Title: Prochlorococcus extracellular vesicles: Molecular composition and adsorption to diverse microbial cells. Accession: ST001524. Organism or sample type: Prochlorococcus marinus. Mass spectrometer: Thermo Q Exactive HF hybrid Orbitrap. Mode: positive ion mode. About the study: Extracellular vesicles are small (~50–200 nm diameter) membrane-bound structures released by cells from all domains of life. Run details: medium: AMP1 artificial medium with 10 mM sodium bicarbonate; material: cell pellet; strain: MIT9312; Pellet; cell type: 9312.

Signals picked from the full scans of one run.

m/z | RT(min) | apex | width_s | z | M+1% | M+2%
197.041 | 12.29 | 8.9e5 | 12 | 1 | 10 | -
311.034 | 12.29 | 6.8e5 | 9 | - | - | -
176.103 | 12.33 | 2.8e7 | 9 | 1 | 7 | 1
159.076 | 12.33 | 1.9e7 | 9 | 1 | 7 | 1
198.085 | 12.33 | 3.5e6 | 9 | 1 | 6 | -
113.071 | 12.33 | 2.5e6 | 10 | 1 | 5 | -
200.103 | 12.33 | 7.7e5 | 9 | 1 | 7 | -
239.099 | 12.35 | 7.0e5 | 11 | 1 | 14 | 16
182.032 | 12.72 | 9.2e5 | 108 | 1 | 8 | 39
87.092 | 12.72 | 7.7e5 | 5 | - | - | -
399.145 | 12.84 | 1.3e6 | 12 | 1 | 16 | 5
235.092 | 12.86 | 8.8e5 | 9 | 1 | 9 | -
136.062 | 12.92 | 1.6e6 | 128 | - | - | -
324.059 | 13.31 | 7.4e5 | 23 | 1 | 10 | -
199.041 | 13.39 | 1.4e6 | 93 | - | - | -
239.021 | 13.39 | 7.5e5 | 86 | - | - | -
197.008 | 13.39 | 7.2e5 | 93 | - | - | -
166.064 | 13.41 | 4.2e6 | 116 | - | - | -
125.038 | 13.41 | 1.4e6 | 234 | - | - | -
181.031 | 13.44 | 2.1e6 | 94 | - | - | -
123.040 | 13.46 | 9.7e6 | 235 | 1 | 13 | -
126.103 | 13.46 | 2.6e6 | 4 | - | - | -
139.018 | 13.46 | 2.4e6 | 115 | - | - | -
111.092 | 13.46 | 2.2e6 | 4 | - | - | -
87.092 | 13.46 | 1.8e6 | 4 | - | - | -
103.087 | 13.46 | 1.2e6 | 37 | - | - | -
117.066 | 13.46 | 9.2e5 | 4 | - | - | -
114.103 | 13.46 | 8.7e5 | 4 | - | - | -
115.087 | 13.46 | 8.3e5 | 4 | - | - | -
127.087 | 13.46 | 7.0e5 | 4 | - | - | -
142.098 | 13.46 | 6.7e5 | 4 | - | - | -
141.051 | 13.52 | 1.6e6 | 111 | - | - | -
192.062 | 13.52 | 1.1e6 | 115 | - | - | -
151.035 | 13.56 | 1.3e6 | 116 | - | - | -
265.003 | 13.98 | 9.6e5 | 30 | - | - | -
244.024 | 14.05 | 1.2e7 | 28 | 1 | 14 | 17
248.022 | 14.05 | 9.1e6 | 12 | - | - | -
465.926 | 14.05 | 8.1e6 | 15 | 1 | 16 | 31
133.028 | 14.05 | 7.5e6 | 14 | - | - | -
391.958 | 14.05 | 7.3e6 | 17 | 1 | 18 | 26
317.991 | 14.05 | 5.8e6 | 19 | 1 | 16 | 22
363.015 | 14.05 | 4.9e6 | 11 | - | - | -
593.003 | 14.05 | 4.4e6 | 11 | 1 | 7 | 23
478.010 | 14.05 | 3.9e6 | 11 | 1 | 6 | 16
276.964 | 14.05 | 3.6e6 | 22 | 1 | 15 | 21
580.920 | 14.05 | 3.3e6 | 13 | 1 | 18 | 38
695.914 | 14.05 | 3.1e6 | 12 | 1 | 24 | 42
707.997 | 14.05 | 3.1e6 | 10 | 1 | 10 | 30
202.997 | 14.05 | 2.2e6 | 28 | - | - | -
260.001 | 14.05 | 1.6e6 | 27 | 1 | 7 | -
822.991 | 14.05 | 1.5e6 | 10 | 1 | 15 | 33
230.995 | 14.05 | 1.2e6 | 12 | - | - | -
350.932 | 14.05 | 1.2e6 | 18 | 1 | 16 | 27
810.908 | 14.05 | 1.1e6 | 12 | 1 | 23 | 52
333.968 | 14.07 | 9.5e5 | 18 | 1 | 5 | 9
114.559 | 14.07 | 8.3e5 | 174 | - | - | -
250.017 | 14.07 | 7.5e5 | 13 | - | - | -
250.988 | 14.31 | 2.7e6 | 32 | 1 | 2 | -
100.087 | 15.02 | 7.2e5 | 36 | 1 | 6 | -
189.160 | 16.40 | 9.2e5 | 15 | 1 | 10 | -
613.159 | 16.54 | 8.1e5 | 139 | - | - | -
123.040 | 16.65 | 9.8e6 | 475 | - | - | -
125.038 | 16.67 | 1.4e6 | 475 | - | - | -
239.021 | 17.66 | 1.0e6 | 365 | - | - | -
86.072 | 17.89 | 1.5e6 | 48 | - | - | -
221.023 | 17.94 | 6.9e5 | 390 | 1 | 26 | -
181.031 | 17.98 | 2.2e6 | 387 | - | - | -
237.987 | 18.08 | 8.1e5 | 371 | - | - | -
313.000 | 18.17 | 6.6e5 | 381 | - | - | -
124.041 | 18.77 | 1.3e6 | 473 | - | - | -
103.087 | 18.88 | 1.7e6 | 18 | 1 | 5 | -
119.082 | 18.88 | 1.3e6 | 6 | - | - | -
85.077 | 18.88 | 1.1e6 | 22 | 1 | 4 | -
175.119 | 18.89 | 2.8e6 | 21 | 1 | 8 | -
199.041 | 19.08 | 1.7e6 | 386 | - | - | -
141.051 | 19.14 | 1.9e6 | 474 | - | - | -
164.067 | 19.16 | 3.0e7 | 475 | 1 | 10 | 15
182.077 | 19.17 | 1.1e6 | 472 | - | - | -
192.062 | 19.21 | 1.2e6 | 476 | - | - | -
151.035 | 19.33 | 1.5e6 | 475 | - | - | -
197.008 | 19.58 | 1.2e6 | 379 | - | - | -
103.087 | 20.63 | 1.6e6 | 4 | - | - | -
214.090 | 21.02 | 1.3e6 | 120 | - | - | -
139.018 | 21.42 | 3.9e6 | 463 | 1 | 5 | -
180.044 | 21.42 | 2.6e6 | 463 | 1 | 6 | -
119.082 | 21.72 | 1.4e6 | 5 | - | - | -
391.284 | 22.17 | 7.4e5 | 4 | - | - | -
114.092 | 22.19 | 8.5e5 | 507 | - | - | -
163.033 | 22.22 | 1.5e6 | 67 | 1 | 11 | 14
122.007 | 22.22 | 1.3e6 | 72 | 1 | 12 | 15
98.072 | 22.23 | 4.6e6 | 751 | - | - | -
120.972 | 22.26 | 1.8e6 | 17 | 1 | 14 | 14
161.999 | 22.26 | 1.4e6 | 15 | 1 | 13 | 16
144.927 | 22.26 | 9.9e5 | 16 | - | - | -
160.965 | 22.26 | 7.8e5 | 15 | 1 | 15 | 20
186.944 | 22.28 | 4.2e6 | 16 | 1 | 12 | 15
202.922 | 22.28 | 1.0e6 | 17 | - | - | -
226.936 | 22.31 | 4.2e6 | 18 | 1 | 13 | 14
292.908 | 22.31 | 4.2e6 | 18 | 1 | 14 | 13
83.061 | 22.31 | 3.3e6 | 627 | - | - | -
358.880 | 22.32 | 2.4e6 | 21 | - | - | -
372.893 | 22.32 | 7.6e5 | 19 | - | - | -
398.872 | 22.34 | 1.7e6 | 19 | 1 | 22 | 15
332.901 | 22.34 | 1.2e6 | 22 | 1 | 15 | -
464.844 | 22.35 | 2.0e6 | 27 | 1 | 20 | 16
570.809 | 22.37 | 9.7e5 | 43 | - | - | -
504.836 | 22.37 | 7.5e5 | 27 | - | - | -
130.958 | 22.38 | 2.0e6 | 9 | - | - | -
145.097 | 22.40 | 7.2e5 | 4 | - | - | -
676.774 | 22.44 | 6.6e5 | 39 | 1 | 27 | -
170.950 | 22.55 | 7.5e5 | 43 | - | - | -
169.980 | 22.56 | 1.2e7 | 42 | - | - | -
83.061 | 22.56 | 2.8e6 | 11 | - | - | -
106.972 | 22.56 | 2.4e6 | 21 | - | - | -
147.998 | 22.56 | 2.1e6 | 32 | - | - | -
103.087 | 22.56 | 2.0e6 | 4 | - | - | -
119.082 | 22.56 | 2.0e6 | 4 | - | - | -
85.077 | 22.56 | 1.8e6 | 4 | - | - | -
98.072 | 22.58 | 3.1e6 | 7 | - | - | -
843.305 | 22.59 | 9.1e5 | 25 | - | - | -
341.885 | 22.62 | 2.2e6 | 38 | - | - | -
769.811 | 22.62 | 2.1e6 | 28 | - | - | -
718.802 | 22.62 | 1.0e6 | 12 | - | - | -
185.115 | 22.62 | 9.2e5 | 39 | - | - | -
709.784 | 22.62 | 8.2e5 | 22 | - | - | -
612.870 | 22.62 | 7.7e5 | 34 | - | - | -
408.869 | 22.64 | 2.2e6 | 36 | - | - | -
831.812 | 22.64 | 1.5e6 | 30 | - | - | -
685.829 | 22.64 | 1.0e6 | 27 | - | - | -
843.805 | 22.64 | 7.2e5 | 11 | - | - | -
398.885 | 22.65 | 2.3e6 | 34 | - | - | -
465.887 | 22.65 | 1.2e6 | 35 | - | - | -
845.756 | 22.65 | 1.1e6 | 29 | - | - | -
824.763 | 22.65 | 9.0e5 | 24 | - | - | -
186.957 | 22.67 | 7.2e5 | 38 | - | - | -
236.933 | 22.68 | 2.5e6 | 41 | - | - | -
104.009 | 22.68 | 1.7e6 | 32 | - | - | -
875.776 | 22.68 | 1.3e6 | 24 | 1 | 26 | -
674.838 | 22.68 | 1.1e6 | 22 | - | - | -
382.878 | 22.68 | 9.1e5 | 34 | - | - | -
835.757 | 22.68 | 9.0e5 | 26 | - | - | -
770.312 | 22.68 | 6.8e5 | 14 | 2 | 48 | -
716.830 | 22.70 | 1.5e7 | 34 | 1 | 11 | -
800.812 | 22.70 | 1.2e7 | 32 | 1 | 12 | 5
822.794 | 22.70 | 6.9e6 | 31 | - | - | -
842.803 | 22.70 | 3.2e6 | 29 | - | - | -
853.794 | 22.70 | 2.8e6 | 31 | - | - | -
844.775 | 22.70 | 2.4e6 | 30 | - | - | -
711.757 | 22.70 | 2.1e6 | 26 | - | - | -
727.821 | 22.70 | 1.7e6 | 29 | - | - | -
549.869 | 22.70 | 1.6e6 | 37 | - | - | -
833.785 | 22.70 | 1.5e6 | 28 | - | - | -
236.922 | 22.70 | 1.5e6 | 40 | - | - | -
678.772 | 22.70 | 1.5e6 | 27 | - | - | -
870.703 | 22.70 | 1.5e6 | 26 | - | - | -
625.787 | 22.70 | 1.4e6 | 21 | - | - | -
611.869 | 22.70 | 1.3e6 | 34 | - | - | -
815.748 | 22.70 | 1.2e6 | 27 | - | - | -
855.767 | 22.70 | 1.2e6 | 30 | 1 | 19 | -
554.825 | 22.70 | 1.1e6 | 32 | - | - | -
729.794 | 22.70 | 1.1e6 | 21 | - | - | -
793.766 | 22.70 | 1.0e6 | 26 | - | - | -
696.820 | 22.70 | 9.5e5 | 28 | - | - | -
859.711 | 22.70 | 8.8e5 | 17 | - | - | -
687.802 | 22.70 | 7.5e5 | 17 | - | - | -
509.851 | 22.70 | 7.3e5 | 30 | - | - | -
314.903 | 22.71 | 2.0e7 | 38 | 1 | 3 | -
760.794 | 22.71 | 4.1e6 | 31 | - | - | -
302.905 | 22.71 | 3.6e6 | 39 | - | - | -
526.833 | 22.71 | 3.5e6 | 32 | - | - | -
811.803 | 22.71 | 2.5e6 | 29 | - | - | -
342.886 | 22.71 | 1.1e6 | 35 | - | - | -
425.868 | 22.71 | 1.0e6 | 34 | - | - | -
753.748 | 22.71 | 1.0e6 | 26 | - | - | -
886.761 | 22.71 | 9.0e5 | 25 | 1 | 27 | -
689.775 | 22.71 | 7.6e5 | 20 | - | - | -
637.797 | 22.71 | 7.5e5 | 29 | - | - | -
765.742 | 22.71 | 7.1e5 | 30 | - | - | -
888.708 | 22.71 | 6.8e5 | 33 | - | - | -
297.921 | 22.73 | 1.2e6 | 39 | - | - | -
813.775 | 22.74 | 1.2e6 | 23 | - | - | -
550.869 | 22.74 | 8.8e5 | 33 | - | - | -
890.708 | 22.74 | 8.2e5 | 21 | - | - | -
885.296 | 22.74 | 7.2e5 | 21 | 2 | 149 | -
128.954 | 22.76 | 4.6e8 | 43 | - | - | -
274.910 | 22.76 | 1.2e8 | 39 | 1 | 3 | 2
234.918 | 22.76 | 1.2e8 | 40 | 1 | 3 | -
168.946 | 22.76 | 7.3e7 | 42 | 1 | 1 | -
340.882 | 22.76 | 5.8e7 | 38 | - | - | -
318.900 | 22.76 | 4.3e7 | 38 | 1 | 4 | 2
446.846 | 22.76 | 3.2e7 | 34 | - | - | -
486.839 | 22.76 | 2.8e7 | 34 | 1 | 4 | 3
402.882 | 22.76 | 2.3e7 | 38 | 1 | 6 | -
552.810 | 22.76 | 2.3e7 | 33 | 1 | 7 | -
658.775 | 22.76 | 1.4e7 | 31 | 1 | 8 | -
420.867 | 22.76 | 1.4e7 | 34 | - | - | -
654.829 | 22.76 | 1.3e7 | 33 | - | - | -
592.803 | 22.76 | 1.2e7 | 33 | - | - | -
636.793 | 22.76 | 1.0e7 | 32 | - | - | -
592.829 | 22.76 | 9.7e6 | 34 | 1 | 8 | 4
